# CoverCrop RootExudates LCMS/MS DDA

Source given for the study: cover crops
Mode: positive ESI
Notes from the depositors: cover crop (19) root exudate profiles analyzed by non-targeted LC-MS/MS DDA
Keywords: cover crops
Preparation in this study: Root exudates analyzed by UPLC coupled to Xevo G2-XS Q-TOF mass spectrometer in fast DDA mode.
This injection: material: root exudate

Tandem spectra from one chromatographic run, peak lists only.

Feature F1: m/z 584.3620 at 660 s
319.179: 100
535.301: 98
141.066: 90
332.046: 83
549.350: 68
315.160: 66
294.976: 63
333.938: 63
170.097: 61
414.818: 61
227.141: 59
448.000: 59
159.073: 56
481.292: 54
280.149: 51
386.169: 51
505.059: 51
89.062: 49
275.160: 49
398.087: 49
478.492: 49
497.353: 49

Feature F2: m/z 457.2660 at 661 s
339.212: 100
275.167: 92
204.042: 65
309.285: 65
116.076: 62
83.094: 59
416.237: 55
367.264: 51
250.176: 50
286.097: 46
364.846: 38
244.881: 36
413.267: 36
189.164: 33
315.154: 33
243.170: 31
416.378: 31
142.942: 29
353.266: 29
109.108: 28
255.022: 28
417.250: 28

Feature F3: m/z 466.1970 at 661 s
385.178: 100
224.945: 24
422.238: 22
422.221: 19
423.229: 12
386.192: 4
250.912: 4
422.255: 3
426.295: 3
298.685: 3
289.009: 3
448.423: 3
303.124: 3
205.046: 3
388.345: 3
85.102: 3
426.201: 3
148.002: 2
423.254: 2
189.023: 2
238.863: 2
216.095: 2

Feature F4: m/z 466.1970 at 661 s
385.179: 100
422.234: 58
224.943: 11
423.246: 7
423.229: 6
296.172: 5
409.307: 4
384.203: 4
301.152: 4
279.178: 4
393.208: 4
385.867: 3
223.027: 3
457.407: 3
217.073: 3
420.285: 2
367.270: 2
221.121: 2
424.224: 2
427.248: 2
141.091: 2
149.016: 2

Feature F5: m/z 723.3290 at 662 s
723.339: 100
557.689: 3
96.924: 2
551.134: 2
239.139: 2
552.640: 2
295.188: 2
553.274: 2
584.397: 2
555.721: 2
592.118: 2
683.379: 2
692.573: 2
552.935: 2
683.970: 2
205.159: 1
510.214: 1
641.165: 1
643.353: 1
676.504: 1
158.123: 1
687.413: 1

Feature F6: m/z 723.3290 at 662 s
723.338: 100
131.069: 6
471.150: 4
560.440: 3
307.200: 3
581.521: 3
255.110: 3
455.971: 3
351.761: 3
191.127: 3
267.255: 3
342.324: 3
582.368: 3
601.003: 3
605.847: 2
103.072: 2
639.119: 2
313.863: 2
455.278: 2
622.350: 2
247.093: 2
321.686: 2

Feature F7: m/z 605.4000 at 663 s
112.113: 100
588.396: 100
484.182: 94
561.079: 81
588.499: 67
523.269: 65
565.269: 63
385.190: 58
306.168: 56
106.074: 54
291.110: 54
566.360: 54
323.153: 50
504.316: 50
549.191: 50
303.227: 48
393.239: 48
414.851: 46
281.905: 44
424.321: 44
251.203: 42
274.026: 42

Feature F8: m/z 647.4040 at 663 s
647.407: 100
393.299: 38
608.161: 26
383.822: 24
606.297: 24
430.258: 20
394.122: 20
137.134: 19
549.187: 19
319.256: 17
330.138: 17
442.314: 17
234.115: 16
598.759: 15
383.184: 14
608.359: 14
443.308: 14
123.107: 13
140.152: 13
360.326: 13
329.133: 13
509.251: 12

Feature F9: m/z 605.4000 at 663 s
539.079: 100
426.255: 75
549.157: 57
385.220: 55
283.180: 54
389.198: 52
305.114: 48
410.118: 46
485.379: 36
260.241: 35
483.182: 35
441.384: 33
551.353: 33
194.232: 32
566.303: 32
228.098: 30
399.185: 30
482.188: 30
545.446: 30
173.123: 29
225.032: 29
358.147: 29

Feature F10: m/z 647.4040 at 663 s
399.253: 100
103.083: 83
581.329: 83
580.337: 69
234.071: 60
481.150: 60
294.937: 54
133.082: 52
606.170: 52
358.229: 50
385.196: 50
401.147: 50
559.136: 50
585.415: 50
587.321: 50
155.048: 48
336.263: 48
369.090: 46
462.189: 46
608.248: 46
273.254: 44
363.262: 44

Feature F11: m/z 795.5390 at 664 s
795.540: 100
502.511: 6
162.081: 5
456.765: 4
715.504: 4
777.625: 3
123.952: 3
779.312: 3
285.334: 3
731.398: 3
547.166: 3
459.232: 2
679.351: 2
386.206: 2
513.143: 2
513.277: 2
668.229: 2
638.257: 2
782.184: 2
162.072: 2
350.685: 2
597.352: 2

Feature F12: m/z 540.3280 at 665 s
373.125: 100
376.400: 29
373.138: 29
189.097: 25
231.098: 24
240.105: 23
416.214: 21
162.949: 21
104.082: 20
336.138: 19
210.089: 19
175.127: 19
523.420: 18
182.963: 16
387.179: 16
416.230: 15
310.228: 15
426.265: 15
460.182: 15
478.300: 15
209.084: 14
137.054: 13

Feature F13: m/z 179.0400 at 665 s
133.066: 100
118.041: 54
103.056: 45
105.069: 12
136.020: 9
134.067: 8
119.052: 8
77.036: 7
101.046: 7
161.060: 7
79.057: 6
177.067: 4
89.044: 4
119.045: 4
77.042: 4
52.938: 4
135.094: 4
78.032: 4
51.021: 3
92.024: 3
101.040: 3
109.068: 3

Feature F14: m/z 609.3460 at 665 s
582.377: 100
479.178: 98
305.252: 82
267.277: 80
555.483: 78
463.300: 74
444.310: 56
250.107: 54
355.166: 50
368.976: 50
441.327: 50
435.274: 48
375.047: 42
425.656: 42
428.282: 42
185.069: 40
195.104: 40
355.290: 40
381.149: 40
434.265: 40
447.254: 40
519.098: 40

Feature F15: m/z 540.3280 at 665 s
373.122: 100
223.097: 60
178.123: 55
182.055: 49
237.111: 44
274.256: 42
137.064: 40
223.118: 38
373.154: 37
103.043: 33
477.090: 33
456.170: 31
530.742: 31
499.354: 30
358.183: 29
313.090: 28
456.190: 28
175.146: 27
350.253: 27
463.271: 27
487.885: 27
523.353: 27

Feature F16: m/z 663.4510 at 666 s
523.476: 100
523.458: 44
403.102: 44
582.131: 42
305.163: 37
140.069: 30
524.260: 27
592.274: 27
135.124: 26
579.403: 24
271.204: 23
189.163: 21
646.838: 20
524.480: 19
629.200: 19
229.161: 18
297.224: 18
548.162: 18
627.358: 17
642.064: 17
237.108: 16
283.296: 16

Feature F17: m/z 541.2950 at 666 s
373.128: 100
223.094: 58
378.411: 55
541.294: 53
350.245: 26
371.247: 22
367.145: 21
337.185: 20
437.100: 20
460.217: 19
287.985: 19
343.319: 19
182.061: 17
265.152: 16
145.094: 16
523.323: 15
81.040: 14
288.986: 14
455.246: 14
182.052: 13
212.092: 12
458.248: 12

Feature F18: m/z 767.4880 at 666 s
767.495: 100
387.195: 10
707.363: 8
749.505: 6
335.264: 6
580.307: 5
489.130: 5
501.334: 5
726.978: 5
749.440: 5
145.127: 5
470.781: 5
558.977: 5
632.511: 5
485.117: 4
275.172: 4
596.190: 4
613.322: 4
555.440: 4
636.932: 4
243.083: 4
445.786: 4

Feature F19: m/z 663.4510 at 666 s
663.456: 100
523.460: 9
523.476: 6
642.404: 5
593.378: 4
370.404: 4
645.472: 4
523.498: 4
578.965: 3
288.865: 3
357.322: 3
592.438: 3
239.856: 3
629.270: 3
338.191: 3
635.917: 3
591.886: 2
621.437: 2
103.050: 2
371.163: 2
465.342: 2
618.087: 2

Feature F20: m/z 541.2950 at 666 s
373.131: 100
398.208: 28
416.237: 24
468.317: 23
210.089: 18
317.021: 17
378.421: 15
378.702: 14
378.405: 14
183.068: 13
334.263: 13
402.271: 13
182.053: 13
124.059: 12
237.107: 12
501.296: 12
301.247: 11
350.242: 11
374.134: 11
87.047: 11
209.073: 10
323.898: 10

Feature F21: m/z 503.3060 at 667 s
463.345: 100
187.036: 89
383.267: 87
265.149: 79
421.277: 66
285.140: 62
243.105: 58
319.158: 58
435.094: 57
452.529: 45
458.301: 45
463.176: 45
478.315: 43
202.162: 42
208.050: 42
221.116: 42
382.734: 42
415.313: 42
296.191: 40
380.796: 40
393.206: 40
394.146: 40

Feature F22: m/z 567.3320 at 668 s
560.667: 100
437.223: 87
198.189: 79
448.228: 79
351.889: 77
194.064: 74
489.164: 72
406.108: 69
487.677: 69
442.956: 67
339.040: 64
421.379: 64
445.809: 64
549.973: 64
393.388: 62
403.372: 62
429.277: 62
443.933: 62
303.193: 59
268.076: 56
341.207: 56
528.283: 56

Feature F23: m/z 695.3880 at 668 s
695.397: 100
547.229: 7
184.077: 6
502.294: 4
87.051: 4
164.158: 4
495.295: 4
530.439: 4
655.173: 3
501.311: 2
228.167: 2
384.301: 2
425.071: 2
238.177: 2
583.391: 2
666.860: 2
403.274: 2
654.363: 2
215.148: 2
382.277: 2
412.847: 2
666.327: 2

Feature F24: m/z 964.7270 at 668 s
964.717: 100
809.114: 18
175.133: 15
117.092: 11
233.170: 11
291.216: 9
523.389: 9
176.138: 8
331.255: 7
233.179: 7
919.343: 6
947.695: 5
101.105: 5
343.200: 5
408.309: 5
925.551: 4
947.660: 4
948.676: 4
292.225: 4
574.940: 4
802.694: 4
234.176: 4

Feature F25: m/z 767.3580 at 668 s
767.369: 100
610.235: 5
371.157: 4
193.013: 4
646.054: 4
546.341: 4
603.970: 4
471.344: 3
237.158: 3
207.168: 3
261.037: 3
452.389: 3
472.316: 3
363.137: 3
523.380: 3
692.265: 3
668.330: 3
510.439: 2
527.275: 2
527.597: 2
682.052: 2
691.108: 2

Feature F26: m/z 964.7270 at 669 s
964.722: 100
947.684: 20
323.192: 14
175.142: 11
175.129: 9
117.094: 9
157.128: 7
115.082: 7
581.436: 7
233.172: 6
465.329: 6
407.297: 6
176.134: 5
919.990: 4
792.168: 4
780.930: 3
928.279: 3
765.085: 3
776.849: 3
291.212: 3
929.641: 3
385.305: 3

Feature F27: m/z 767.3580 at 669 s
767.363: 100
539.346: 7
674.930: 6
400.374: 5
731.439: 5
103.081: 4
626.029: 4
737.767: 4
319.170: 4
411.159: 4
588.799: 4
689.661: 4
749.452: 4
241.134: 3
355.136: 3
420.949: 3
271.074: 3
396.203: 3
430.267: 3
662.400: 3
341.243: 3
460.173: 3

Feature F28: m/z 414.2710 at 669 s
373.261: 100
165.102: 99
267.014: 89
203.151: 83
373.228: 76
221.070: 66
262.267: 55
327.154: 49
355.086: 42
386.348: 42
266.988: 39
311.284: 38
177.082: 37
382.230: 37
158.058: 35
374.259: 35
193.197: 34
374.156: 34
80.947: 32
179.099: 32
203.140: 31
228.883: 30

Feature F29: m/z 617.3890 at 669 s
602.355: 100
145.060: 50
222.090: 32
346.807: 32
390.237: 32
600.465: 32
281.098: 29
532.269: 27
235.040: 24
325.169: 24
380.835: 24
446.194: 24
479.305: 24
597.690: 24
304.052: 23
175.066: 22
532.434: 22
317.224: 21
417.118: 21
461.099: 21
559.699: 21
82.037: 20

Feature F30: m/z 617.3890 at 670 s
507.582: 100
200.110: 95
600.278: 69
369.204: 65
367.284: 51
342.133: 45
123.089: 44
180.087: 44
343.076: 44
490.415: 44
594.848: 42
487.213: 40
536.728: 40
324.153: 38
577.282: 38
326.718: 36
558.274: 36
599.460: 36
601.317: 36
117.087: 35
491.144: 35
129.048: 33

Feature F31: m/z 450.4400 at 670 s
112.113: 100
409.214: 26
243.136: 23
410.184: 15
93.075: 12
237.140: 10
410.811: 10
197.059: 7
113.123: 6
133.099: 6
268.271: 6
409.192: 6
411.251: 6
249.261: 5
410.289: 5
221.225: 5
321.045: 5
363.159: 5
107.049: 5
113.102: 5
118.993: 5
127.037: 5

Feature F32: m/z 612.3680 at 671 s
612.372: 100
456.117: 36
268.211: 35
355.223: 35
78.979: 25
98.924: 25
324.743: 25
313.012: 23
338.100: 23
437.700: 23
572.339: 23
568.363: 22
160.135: 21
361.234: 21
466.273: 21
371.241: 21
371.300: 21
400.207: 21
578.321: 21
332.941: 20
377.221: 20
398.357: 20

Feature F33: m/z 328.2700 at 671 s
328.268: 100
216.179: 26
219.050: 21
268.235: 21
310.222: 15
97.102: 13
271.233: 12
282.281: 12
288.274: 11
123.012: 11
211.040: 11
297.172: 11
220.122: 11
123.077: 10
130.075: 10
206.128: 10
169.123: 10
212.045: 10
212.915: 10
107.088: 9
189.149: 9
204.889: 9

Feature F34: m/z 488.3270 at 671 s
324.356: 100
322.174: 43
378.035: 40
359.223: 39
382.967: 37
416.223: 37
243.084: 34
382.395: 34
435.334: 34
248.051: 33
387.361: 33
353.886: 31
239.094: 30
389.172: 30
243.098: 29
359.208: 29
363.038: 29
365.195: 29
369.048: 29
429.291: 27
429.351: 27
453.263: 27

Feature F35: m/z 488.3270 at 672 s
488.330: 100
447.340: 34
133.094: 31
335.243: 31
341.280: 30
429.269: 26
447.301: 26
107.089: 21
179.079: 21
274.782: 21
425.749: 21
291.999: 20
341.266: 19
194.089: 17
445.209: 17
301.229: 16
441.209: 15
199.932: 14
375.239: 14
388.029: 14
430.239: 14
478.275: 14

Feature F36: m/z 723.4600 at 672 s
723.456: 100
411.340: 8
677.400: 7
470.228: 7
151.151: 6
238.158: 5
356.330: 5
682.997: 5
327.185: 4
342.145: 4
508.192: 4
601.794: 4
452.395: 4
301.137: 4
385.258: 4
711.393: 4
715.306: 4
380.047: 4
419.157: 4
440.270: 4
545.415: 4
559.477: 4

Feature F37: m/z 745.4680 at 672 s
745.474: 100
581.493: 10
685.534: 9
534.803: 7
117.094: 6
477.227: 5
476.737: 5
497.325: 5
498.694: 4
675.251: 4
678.088: 4
649.475: 4
430.249: 4
547.337: 4
699.281: 4
310.238: 3
339.290: 3
379.154: 3
530.499: 3
588.774: 3
603.537: 3
685.988: 3

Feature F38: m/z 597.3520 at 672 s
597.351: 100
581.359: 77
285.284: 59
443.282: 54
330.251: 38
344.172: 37
398.990: 35
302.083: 32
387.325: 32
557.298: 31
131.075: 30
538.391: 29
255.014: 28
172.149: 27
260.898: 23
335.155: 22
103.037: 19
115.084: 19
70.066: 19
247.243: 19
309.218: 18
319.313: 18

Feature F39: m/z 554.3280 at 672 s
536.379: 100
189.138: 71
406.200: 56
391.415: 50
472.975: 50
82.948: 45
385.707: 40
548.362: 38
400.083: 35
386.122: 32
335.176: 31
341.182: 31
191.036: 30
207.068: 30
437.273: 29
512.254: 29
250.953: 27
138.073: 26
426.236: 26
496.326: 26
536.316: 26
238.148: 25

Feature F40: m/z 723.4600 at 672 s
195.117: 100
384.168: 55
509.123: 41
677.372: 39
716.711: 39
596.147: 37
387.193: 36
572.078: 31
535.336: 30
559.470: 30
193.131: 26
387.208: 26
255.179: 24
709.965: 24
348.240: 23
364.812: 23
543.104: 22
222.181: 21
366.257: 21
506.441: 20
607.435: 20
683.390: 20

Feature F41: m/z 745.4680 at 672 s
745.479: 100
489.802: 7
416.264: 6
600.978: 4
547.325: 4
663.426: 4
471.133: 4
366.165: 4
479.206: 4
395.315: 3
467.325: 3
219.023: 3
383.108: 3
505.129: 3
687.523: 3
462.958: 3
525.921: 3
642.598: 3
686.308: 3
728.385: 3
366.961: 3
547.306: 3

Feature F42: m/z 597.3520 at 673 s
369.318: 100
351.300: 43
261.044: 29
99.050: 23
515.130: 21
557.333: 18
115.087: 18
141.071: 17
475.326: 17
580.451: 16
423.664: 15
146.092: 14
513.284: 14
113.057: 13
433.457: 13
116.073: 13
179.113: 13
385.184: 13
546.292: 13
218.099: 12
309.293: 12
343.293: 12

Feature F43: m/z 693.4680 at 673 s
527.254: 100
311.207: 76
477.300: 48
632.475: 48
560.652: 46
649.348: 44
374.124: 43
410.241: 43
612.950: 43
631.331: 41
663.435: 41
385.013: 39
612.914: 39
624.938: 39
637.290: 39
202.059: 37
333.228: 37
507.294: 37
675.546: 37
315.114: 35
425.163: 33
554.214: 33

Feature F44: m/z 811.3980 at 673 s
811.390: 100
489.032: 8
788.097: 8
802.440: 5
344.888: 4
421.877: 4
730.981: 4
144.077: 4
169.121: 4
783.973: 4
600.225: 4
749.482: 4
789.906: 4
554.891: 4
327.205: 3
364.353: 3
681.235: 3
695.297: 3
807.575: 3
408.126: 3
482.953: 3
669.411: 3

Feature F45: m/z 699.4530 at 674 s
388.369: 100
495.181: 75
664.468: 51
636.376: 45
641.481: 39
523.385: 37
607.145: 37
354.195: 36
145.125: 35
164.009: 35
393.223: 33
483.212: 33
538.497: 33
541.272: 33
279.187: 32
365.286: 29
442.309: 29
106.953: 28
333.147: 28
370.092: 28
453.278: 28
655.455: 28

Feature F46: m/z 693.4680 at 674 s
111.049: 100
331.198: 75
452.320: 70
569.138: 70
656.540: 70
675.397: 66
563.087: 62
607.231: 55
347.240: 53
596.477: 53
352.145: 47
456.557: 47
674.027: 45
502.105: 43
312.273: 40
553.003: 40
435.316: 38
363.294: 36
633.333: 36
659.460: 36
381.287: 34
395.322: 34

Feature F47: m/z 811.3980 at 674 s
811.389: 100
647.502: 9
326.868: 9
89.070: 8
712.726: 8
767.288: 8
748.699: 7
723.300: 6
209.156: 6
724.086: 6
371.121: 5
755.287: 5
170.969: 5
586.580: 5
659.481: 5
310.194: 4
582.297: 4
551.338: 4
642.782: 4
725.188: 4
729.978: 4
765.177: 4

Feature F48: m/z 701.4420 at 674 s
561.495: 100
501.195: 93
586.259: 60
428.890: 58
463.171: 56
661.419: 56
279.106: 53
620.885: 53
560.130: 51
562.007: 49
685.458: 49
659.241: 47
261.072: 44
512.837: 44
547.276: 44
578.837: 44
213.110: 42
335.286: 42
385.235: 42
561.474: 42
275.214: 40
551.168: 40

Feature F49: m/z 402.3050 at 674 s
105.071: 100
402.306: 80
95.092: 76
215.146: 76
299.190: 66
362.247: 64
93.070: 54
117.057: 50
277.133: 50
269.192: 48
361.208: 48
276.191: 46
193.158: 44
330.252: 44
116.103: 42
385.298: 42
107.085: 40
163.138: 40
272.110: 40
321.237: 40
361.156: 40
363.182: 40

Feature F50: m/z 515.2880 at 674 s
351.384: 100
350.379: 67
352.392: 11
268.304: 8
283.198: 5
319.144: 4
268.291: 4
431.253: 4
350.677: 3
351.343: 2
296.109: 2
257.272: 2
188.159: 2
269.309: 2
432.166: 2
55.053: 2
270.308: 2
315.150: 2
358.145: 2
400.766: 2
126.094: 2
193.138: 2

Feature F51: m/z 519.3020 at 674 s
397.136: 100
397.119: 43
397.154: 34
319.174: 31
318.171: 27
479.348: 22
353.078: 18
398.145: 15
478.267: 14
286.131: 13
212.132: 12
268.304: 12
415.142: 12
167.119: 11
277.023: 11
330.190: 11
452.241: 11
349.800: 11
438.159: 11
354.399: 10
315.154: 10
437.389: 10

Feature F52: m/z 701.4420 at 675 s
672.552: 100
561.491: 75
385.184: 64
380.834: 55
258.069: 52
472.174: 52
266.299: 50
331.204: 45
146.091: 41
618.953: 39
645.258: 36
661.405: 36
219.176: 33
119.093: 31
413.335: 31
449.199: 31
596.312: 31
583.858: 30
683.214: 30
316.053: 28
494.516: 28
517.331: 28

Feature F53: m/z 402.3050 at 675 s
189.169: 100
175.115: 93
361.335: 89
361.217: 69
217.114: 64
125.023: 47
236.244: 46
222.954: 44
402.306: 39
361.231: 38
107.975: 36
354.769: 32
151.147: 31
360.248: 31
244.214: 29
265.049: 29
341.682: 29
361.257: 29
303.230: 28
249.161: 26
273.084: 25
318.025: 25

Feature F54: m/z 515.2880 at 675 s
351.384: 100
350.382: 47
350.368: 16
352.393: 15
268.299: 9
401.215: 4
254.071: 3
394.135: 3
475.132: 2
414.760: 2
122.073: 2
329.131: 2
338.228: 2
431.653: 2
259.078: 2
217.046: 1
353.901: 1
77.040: 1
318.213: 1
261.129: 1
351.163: 1
475.206: 1

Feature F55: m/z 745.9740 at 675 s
745.980: 100
385.186: 8
708.450: 4
605.284: 4
722.391: 3
215.174: 3
336.941: 3
474.305: 3
503.304: 3
196.140: 2
218.082: 2
273.303: 2
664.369: 2
373.148: 2
463.293: 2
480.358: 2
195.123: 2
335.162: 2
559.148: 2
577.156: 2
684.464: 2

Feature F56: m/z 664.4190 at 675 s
523.473: 100
523.492: 61
646.027: 24
590.814: 23
524.477: 22
403.169: 18
257.132: 18
524.460: 16
641.682: 13
492.113: 9
375.160: 9
425.245: 9
308.815: 8
658.396: 8
121.096: 8
434.481: 8
491.227: 8
574.830: 7
448.912: 7
625.287: 7
392.754: 6
468.211: 6

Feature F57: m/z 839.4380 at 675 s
839.439: 100
587.401: 8
773.282: 5
675.489: 5
491.113: 4
401.269: 3
817.464: 3
587.840: 3
680.839: 3
369.207: 3
604.243: 3
363.204: 3
746.886: 3
822.610: 3
822.390: 3
387.381: 3
432.210: 3
711.858: 3
752.865: 2
219.102: 2
337.223: 2
640.312: 2

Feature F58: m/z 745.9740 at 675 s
745.978: 100
415.264: 5
520.978: 4
575.241: 4
682.709: 4
472.279: 4
533.464: 4
586.304: 4
392.261: 3
547.355: 3
432.208: 3
661.108: 3
410.171: 3
191.108: 3
282.034: 3
318.789: 3
381.053: 3
536.283: 3
577.189: 3
623.020: 3
135.115: 3
425.164: 3

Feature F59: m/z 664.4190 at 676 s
523.471: 100
664.428: 63
524.474: 37
465.122: 15
595.148: 14
524.488: 11
582.960: 10
605.473: 9
629.474: 8
566.472: 6
266.113: 5
149.127: 5
385.022: 5
101.060: 5
321.227: 5
434.780: 5
100.071: 5
625.090: 5
635.404: 5
95.082: 4
295.211: 4
349.255: 4

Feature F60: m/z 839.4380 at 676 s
839.442: 100
103.075: 4
590.328: 4
640.870: 3
793.552: 3
782.413: 3
589.830: 3
764.413: 3
414.266: 3
477.338: 3
495.410: 3
648.446: 3
680.645: 3
832.283: 2
811.814: 2
97.100: 2
822.021: 2
472.832: 2
583.928: 2
169.103: 2
213.108: 2
427.215: 2
